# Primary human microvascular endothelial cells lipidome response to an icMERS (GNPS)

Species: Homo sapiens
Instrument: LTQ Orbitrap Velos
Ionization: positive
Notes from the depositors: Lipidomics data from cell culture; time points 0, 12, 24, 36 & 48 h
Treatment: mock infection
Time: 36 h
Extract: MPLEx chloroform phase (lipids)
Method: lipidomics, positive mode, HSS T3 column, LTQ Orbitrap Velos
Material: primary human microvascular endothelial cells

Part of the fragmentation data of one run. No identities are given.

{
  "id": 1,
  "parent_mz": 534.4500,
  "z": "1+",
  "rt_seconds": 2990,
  "masses": [165.060,282.280,347.193,357.298,366.435,423.322,433.698,450.439,470.868,474.517,476.576,477.569,478.356,479.301,488.407,489.385,490.786,498.513,499.371,504.566,506.481,516.522,517.450],
  "heights": [2,2,2,3,4,7,2,3,2,5,5,3,11,65,2,3,3,7,2,3,4,100,26]
}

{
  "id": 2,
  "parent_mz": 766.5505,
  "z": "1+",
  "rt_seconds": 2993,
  "masses": [91.054,105.070,107.087,109.100,119.085,133.085,135.117,156.995,166.122,184.073,185.076,196.793,200.197,335.319,446.923,511.280,549.309,567.319,605.371,610.328,623.381,625.519,630.743,647.418,661.440,668.459,676.097,727.205],
  "heights": [3,4,3,4,4,5,3,3,3,100,7,3,3,3,3,4,9,11,15,3,7,11,3,20,13,4,3,3]
}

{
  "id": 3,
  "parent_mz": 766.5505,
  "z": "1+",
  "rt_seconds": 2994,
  "masses": [184.093,372.355,375.367,403.362,413.342,503.575,543.645,579.714,580.638,581.659,625.523,647.522,661.371,662.525,666.596,668.541,679.497,680.593,692.152,703.639,707.650,708.724,720.601,730.830,731.809,748.692,749.544],
  "heights": [6,3,5,3,7,3,2,4,2,9,77,10,3,3,2,3,100,3,2,4,3,4,7,2,3,19,46]
}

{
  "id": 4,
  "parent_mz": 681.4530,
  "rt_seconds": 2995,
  "masses": [438.188,439.195,440.204,441.208,457.203,493.249,494.252,495.256,496.268,497.271,511.260,512.263,513.266,549.311,550.315,551.318,552.330,553.334,568.325,569.329,605.374,606.378,607.380,625.392,663.443],
  "heights": [4,4,6,6,2,5,23,33,10,15,2,14,18,8,43,100,2,6,5,9,2,15,78,2,20]
}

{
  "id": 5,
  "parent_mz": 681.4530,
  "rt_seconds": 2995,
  "masses": [568.381,569.349,607.439,609.414,624.389,625.401,663.449,664.157],
  "heights": [4,7,6,8,17,73,100,3]
}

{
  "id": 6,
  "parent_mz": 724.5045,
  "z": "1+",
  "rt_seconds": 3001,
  "masses": [439.202,455.196,493.248,495.264,511.259,549.311,551.327,567.322,605.373,607.389,623.384,633.406,661.436,679.447],
  "heights": [7,3,4,20,60,14,17,100,23,4,64,4,17,16]
}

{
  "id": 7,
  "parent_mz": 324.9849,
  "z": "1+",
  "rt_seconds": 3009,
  "masses": [99.111,111.145,121.129,123.087,137.128,177.206,179.212,181.177,185.220,195.241,211.091,213.225,227.127,241.293,253.166,255.238,265.183,267.294,269.302,279.146,280.199,283.331,288.290,289.357,293.248,306.152,307.260,308.235],
  "heights": [3,6,4,12,4,7,3,5,5,4,11,9,10,7,3,3,5,18,11,16,24,4,4,12,6,4,100,4]
}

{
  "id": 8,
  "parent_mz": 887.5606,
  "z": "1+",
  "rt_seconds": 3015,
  "masses": [269.265,283.076,309.355,341.280,343.328,627.588,702.684,756.695,869.873],
  "heights": [4,2,2,4,5,100,7,10,7]
}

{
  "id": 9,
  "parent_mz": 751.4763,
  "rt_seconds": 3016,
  "masses": [184.071,647.486,704.446,705.537,733.639],
  "heights": [14,21,4,100,2]
}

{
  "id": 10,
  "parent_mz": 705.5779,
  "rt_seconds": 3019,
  "masses": [184.073,185.076,186.077],
  "heights": [100,24,10]
}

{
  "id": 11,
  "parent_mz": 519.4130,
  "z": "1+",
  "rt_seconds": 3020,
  "masses": [109.147,121.128,123.156,149.178,151.185,193.209,267.305,323.319,377.393,393.347,407.392,432.374,445.416,459.371,461.511,463.356,473.473,483.514,501.454,502.380],
  "heights": [2,2,3,3,3,3,2,3,3,3,2,6,3,2,6,16,3,5,100,7]
}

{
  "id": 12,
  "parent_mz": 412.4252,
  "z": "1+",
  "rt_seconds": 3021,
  "masses": [282.354,300.349,301.218,338.393,356.357,367.401,370.410,384.444,394.403,395.434],
  "heights": [3,27,9,9,5,2,7,5,100,14]
}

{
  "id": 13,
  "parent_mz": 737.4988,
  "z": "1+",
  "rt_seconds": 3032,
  "masses": [184.071,185.049,309.371,551.546,552.614,596.482,625.608,639.591,661.705,662.637,674.667,677.482,678.577,679.547,680.345,681.573,691.408,701.703,702.563,718.928,719.769,720.555,725.962,728.305],
  "heights": [19,2,2,9,100,3,15,6,4,2,2,3,9,53,2,6,7,2,2,6,7,4,2,4]
}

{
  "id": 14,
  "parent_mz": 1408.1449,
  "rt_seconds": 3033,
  "masses": [685.618,686.610,703.659,704.592,705.564,717.600,718.617,886.706,887.668,888.631],
  "heights": [2,3,81,100,25,4,4,48,75,24]
}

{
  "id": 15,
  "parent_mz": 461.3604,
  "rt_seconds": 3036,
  "masses": [83.120,85.108,99.071,113.142,141.107,149.056,155.127,195.226,288.304,289.259,303.124,307.156,307.765,321.178,443.426,444.490,445.212],
  "heights": [5,35,39,10,77,15,73,2,7,86,100,23,2,24,7,4,10]
}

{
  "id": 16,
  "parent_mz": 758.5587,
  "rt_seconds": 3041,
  "masses": [184.054,185.067,186.062,339.984,699.529],
  "heights": [100,31,12,3,2]
}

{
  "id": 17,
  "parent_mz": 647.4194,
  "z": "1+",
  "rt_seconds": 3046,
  "masses": [479.233,535.296,591.359,647.421],
  "heights": [4,22,38,100]
}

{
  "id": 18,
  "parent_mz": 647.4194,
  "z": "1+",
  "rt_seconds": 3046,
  "masses": [479.229,535.316,591.380,592.181],
  "heights": [3,11,100,2]
}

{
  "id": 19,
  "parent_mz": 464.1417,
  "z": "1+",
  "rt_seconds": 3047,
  "masses": [126.928,147.065,149.045,151.040,172.121,229.863,239.198,284.725,298.964,341.014,343.014,351.322,352.326,359.028,361.025,413.697,431.085],
  "heights": [10,13,30,11,9,12,20,9,9,19,94,100,19,12,73,12,24]
}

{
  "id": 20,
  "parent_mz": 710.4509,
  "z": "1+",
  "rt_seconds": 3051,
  "masses": [184.073,185.076,186.077,187.081,309.278],
  "heights": [100,45,50,10,3]
}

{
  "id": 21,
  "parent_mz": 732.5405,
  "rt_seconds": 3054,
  "masses": [184.068,185.066,186.031,686.528,714.660],
  "heights": [100,26,11,3,3]
}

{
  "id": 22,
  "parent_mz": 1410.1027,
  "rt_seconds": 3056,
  "masses": [685.654,703.719,704.695,705.933,706.674,707.601,717.726,718.708,720.657,721.624,886.813,887.847,889.660,890.661],
  "heights": [2,58,32,13,73,32,3,2,7,4,2,5,100,46]
}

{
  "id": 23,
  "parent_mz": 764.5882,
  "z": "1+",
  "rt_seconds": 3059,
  "masses": [184.011,577.591,578.557,579.514,623.502,706.516,746.486],
  "heights": [25,7,11,87,35,100,4]
}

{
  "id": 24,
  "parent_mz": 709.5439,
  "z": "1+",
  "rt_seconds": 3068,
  "masses": [125.000,184.073,185.076,186.077,187.081],
  "heights": [2,100,36,31,3]
}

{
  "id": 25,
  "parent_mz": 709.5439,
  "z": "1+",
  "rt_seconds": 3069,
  "masses": [184.046,185.051,186.064,187.070],
  "heights": [100,41,28,4]
}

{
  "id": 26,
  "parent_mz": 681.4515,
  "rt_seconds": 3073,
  "masses": [119.085,281.246,282.250,438.191,439.191,475.259,493.248,494.252,495.255,496.267,497.271,549.310,550.314,551.317,552.331,553.333,569.295,605.372,606.377,607.379,625.362,663.442],
  "heights": [3,7,4,2,2,6,4,17,26,7,9,6,46,100,3,7,3,2,19,96,6,32]
}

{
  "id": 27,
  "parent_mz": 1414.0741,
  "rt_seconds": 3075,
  "masses": [706.671,707.621,708.611,720.657,721.657,722.647,889.754,890.777,891.748,892.737,1354.163,1355.169],
  "heights": [85,100,23,13,15,3,5,7,4,2,3,2]
}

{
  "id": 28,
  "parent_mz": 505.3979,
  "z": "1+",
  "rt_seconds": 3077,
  "masses": [123.147,135.129,137.144,155.025,179.122,184.174,193.232,195.172,349.429,361.411,365.346,381.331,393.476,403.479,431.418,432.370,433.237,435.496,447.432,449.370,450.377,459.530,460.500,469.506,477.550,487.551,488.479,497.154],
  "heights": [4,3,4,3,3,4,7,4,3,3,5,4,4,5,4,40,4,3,4,14,6,7,10,13,10,100,92,20]
}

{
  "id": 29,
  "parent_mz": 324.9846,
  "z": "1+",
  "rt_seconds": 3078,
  "masses": [83.110,111.089,137.105,151.195,160.906,163.107,169.211,185.195,207.149,212.024,213.136,215.142,223.261,237.062,239.728,249.200,251.182,265.256,266.201,269.266,279.300,280.165,281.292,283.247,293.334,295.314,306.255,307.263],
  "heights": [5,6,6,7,5,7,4,7,4,5,13,4,5,4,7,6,7,6,5,14,17,18,5,9,5,5,18,100]
}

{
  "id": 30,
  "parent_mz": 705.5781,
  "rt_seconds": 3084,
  "masses": [184.073,185.076,186.077],
  "heights": [100,27,11]
}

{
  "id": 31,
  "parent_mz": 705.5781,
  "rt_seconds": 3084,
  "masses": [184.067,185.071,186.149,687.621],
  "heights": [100,24,10,16]
}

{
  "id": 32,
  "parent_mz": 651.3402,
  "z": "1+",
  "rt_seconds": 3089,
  "masses": [277.233,295.266,321.975,341.354,371.041,594.534,595.468,633.039,634.268],
  "heights": [9,66,31,6,3,4,8,7,100]
}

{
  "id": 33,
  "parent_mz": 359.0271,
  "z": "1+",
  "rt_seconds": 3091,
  "masses": [98.032,111.913,125.991,323.914,326.680],
  "heights": [100,80,79,81,88]
}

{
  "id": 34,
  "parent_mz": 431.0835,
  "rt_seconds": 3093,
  "masses": [341.061,342.127,343.043,359.027,360.172,361.017,413.434],
  "heights": [17,18,100,2,2,11,2]
}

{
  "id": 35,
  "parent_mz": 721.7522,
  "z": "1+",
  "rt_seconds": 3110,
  "masses": [125.000,139.014,184.073,185.076,186.077,189.090,198.088,199.092,206.166,219.174,245.153,340.319,354.371,368.387,386.275,471.265,527.330,538.482,689.367],
  "heights": [4,2,100,16,9,5,32,4,2,11,7,3,5,14,3,3,3,3,2]
}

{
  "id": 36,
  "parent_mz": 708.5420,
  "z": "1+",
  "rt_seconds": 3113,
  "masses": [124.999,184.073,185.076,186.077],
  "heights": [3,100,26,11]
}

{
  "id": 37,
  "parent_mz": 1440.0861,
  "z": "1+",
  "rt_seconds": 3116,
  "masses": [706.632,707.571,708.555,720.584,721.600,722.618,732.643,733.574,734.561,746.652,747.620,748.593,889.635,890.646,915.655,916.676,1380.065,1381.131],
  "heights": [79,87,19,11,12,3,81,100,22,12,14,3,4,6,5,7,6,4]
}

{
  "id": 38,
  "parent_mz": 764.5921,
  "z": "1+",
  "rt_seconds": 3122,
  "masses": [184.056,526.348,578.653,579.565,623.570,706.591],
  "heights": [45,4,3,28,100,60]
}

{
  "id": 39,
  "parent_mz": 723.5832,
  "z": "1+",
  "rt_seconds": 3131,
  "masses": [184.136,202.065,283.268,302.181,340.335,341.396,362.246,363.278,366.387,369.405,422.471,424.346,467.355,540.464,582.564,583.526,623.526,624.591,662.638,667.531,678.555,705.655,706.547],
  "heights": [13,2,10,23,100,3,4,2,6,3,5,2,23,17,3,7,51,4,5,3,3,6,6]
}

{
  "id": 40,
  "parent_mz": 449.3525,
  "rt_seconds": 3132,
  "masses": [99.138,109.145,111.138,123.139,141.130,142.125,143.186,149.104,151.189,155.183,165.087,189.182,207.180,221.173,289.208,290.197,291.175,307.201,308.271,309.311,323.403,333.409,391.432,393.475,403.489,413.444,430.522,431.465],
  "heights": [16,5,3,7,51,36,10,5,6,5,4,5,4,3,23,43,54,6,15,16,3,3,12,3,4,16,5,100]
}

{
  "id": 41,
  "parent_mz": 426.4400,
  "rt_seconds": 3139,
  "masses": [336.362,352.356,396.419,408.419],
  "heights": [3,4,5,100]
}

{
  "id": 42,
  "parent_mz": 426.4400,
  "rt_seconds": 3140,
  "masses": [370.354,380.461,396.456,408.416,409.451],
  "heights": [3,3,3,100,12]
}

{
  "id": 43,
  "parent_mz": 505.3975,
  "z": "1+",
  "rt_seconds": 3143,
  "masses": [123.127,151.117,183.229,221.274,319.361,347.403,351.395,363.442,375.398,389.473,429.382,447.472,448.539,449.468,450.321,459.501,469.490,475.574,486.695,487.505,488.360],
  "heights": [2,3,2,2,2,3,2,4,4,3,3,8,2,21,3,9,11,2,7,100,12]
}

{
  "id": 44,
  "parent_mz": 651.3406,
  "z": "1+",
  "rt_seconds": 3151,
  "masses": [295.285,322.005,595.392,632.173,633.021,634.258],
  "heights": [63,34,3,3,5,100]
}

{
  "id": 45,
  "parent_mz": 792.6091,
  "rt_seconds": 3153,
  "masses": [184.042,605.640,606.618,607.586,608.270,651.553,733.604,734.612],
  "heights": [15,15,18,100,2,14,7,19]
}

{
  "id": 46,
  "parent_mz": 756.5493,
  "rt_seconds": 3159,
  "masses": [184.066,572.497,573.515,695.595,696.551,697.534],
  "heights": [100,5,3,3,37,24]
}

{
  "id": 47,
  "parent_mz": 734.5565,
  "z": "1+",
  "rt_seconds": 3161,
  "masses": [184.093,185.069,186.064],
  "heights": [100,28,11]
}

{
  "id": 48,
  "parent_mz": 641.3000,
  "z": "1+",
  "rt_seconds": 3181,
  "masses": [249.227,267.236,339.980,585.336,622.668,623.442,624.260],
  "heights": [4,55,22,3,4,17,100]
}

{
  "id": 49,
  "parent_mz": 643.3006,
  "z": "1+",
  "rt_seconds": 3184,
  "masses": [268.314,340.038,341.167,342.129,625.632,626.351],
  "heights": [10,10,3,9,36,100]
}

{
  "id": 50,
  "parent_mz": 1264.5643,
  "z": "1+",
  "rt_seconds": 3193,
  "masses": [307.264,308.703,309.383,310.340,332.381,351.289,526.200,550.699,574.629,575.713,655.516,733.688,758.600,782.620,783.807,784.814,841.572,880.594,900.350,952.952,999.076,1060.842,1061.925,1103.234,1123.803,1205.158,1207.410,1247.051],
  "heights": [35,6,39,16,6,6,5,5,16,9,14,5,6,100,13,5,5,5,5,7,7,6,8,16,5,5,8,9]
}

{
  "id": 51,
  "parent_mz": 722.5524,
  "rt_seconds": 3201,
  "masses": [184.073,185.076,186.077,359.257,722.558],
  "heights": [100,25,10,4,3]
}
